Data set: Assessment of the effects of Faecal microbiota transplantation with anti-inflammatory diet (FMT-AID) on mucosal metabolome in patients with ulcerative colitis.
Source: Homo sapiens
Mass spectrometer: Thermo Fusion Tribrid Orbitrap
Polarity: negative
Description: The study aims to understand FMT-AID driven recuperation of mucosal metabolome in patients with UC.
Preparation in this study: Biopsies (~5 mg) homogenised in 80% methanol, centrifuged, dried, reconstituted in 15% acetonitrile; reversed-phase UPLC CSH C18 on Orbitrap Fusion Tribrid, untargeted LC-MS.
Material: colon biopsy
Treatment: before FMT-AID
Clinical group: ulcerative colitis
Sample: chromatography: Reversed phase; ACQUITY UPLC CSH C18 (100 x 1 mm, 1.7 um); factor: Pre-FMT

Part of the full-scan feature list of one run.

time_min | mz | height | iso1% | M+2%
4.54 | 374.1571 | 1.5e4 | - | -
4.54 | 352.8538 | 1.3e4 | - | -
4.54 | 258.0055 | 1.2e4 | - | -
4.54 | 160.9392 | 1.1e4 | - | -
4.54 | 416.2153 | 1.0e4 | - | -
4.54 | 298.0700 | 8.6e3 | - | -
4.54 | 387.1888 | 8.3e3 | - | -
4.54 | 208.9333 | 8.0e3 | - | -
4.57 | 241.0831 | 6.5e4 | - | -
4.57 | 304.0788 | 6.4e4 | - | -
4.57 | 91.0128 | 4.6e4 | - | -
4.57 | 149.0243 | 4.4e4 | - | -
4.57 | 233.0293 | 2.7e4 | - | -
4.57 | 146.9232 | 2.7e4 | - | -
4.57 | 231.1351 | 2.7e4 | - | -
4.57 | 302.1182 | 2.3e4 | - | -
4.57 | 559.2737 | 2.2e4 | - | -
4.57 | 275.8799 | 1.9e4 | - | -
4.57 | 210.0773 | 1.8e4 | - | -
4.57 | 87.0450 | 1.5e4 | - | -
4.57 | 651.0976 | 1.2e4 | - | -
4.57 | 460.1075 | 1.0e4 | - | -
4.57 | 219.0776 | 8.6e3 | - | -
4.57 | 143.9349 | 8.0e3 | - | -
4.60 | 626.2432 | 1.0e5 | 29 | -
4.60 | 238.1198 | 8.1e4 | - | -
4.60 | 297.0842 | 6.8e4 | - | -
4.60 | 277.0599 | 5.4e4 | - | -
4.60 | 284.1618 | 4.0e4 | - | -
4.60 | 301.1519 | 3.5e4 | - | -
4.60 | 502.2269 | 3.5e4 | - | -
4.60 | 167.0349 | 2.9e4 | - | -
4.60 | 353.8961 | 2.5e4 | - | -
4.60 | 279.0570 | 1.9e4 | - | -
4.60 | 175.0611 | 1.5e4 | - | -
4.60 | 158.0458 | 1.3e4 | - | -
4.60 | 242.1763 | 9.8e3 | - | -
4.60 | 302.1070 | 8.6e3 | - | -
4.60 | 326.9037 | 8.0e3 | - | -
4.63 | 414.2725 | 3.1e4 | - | -
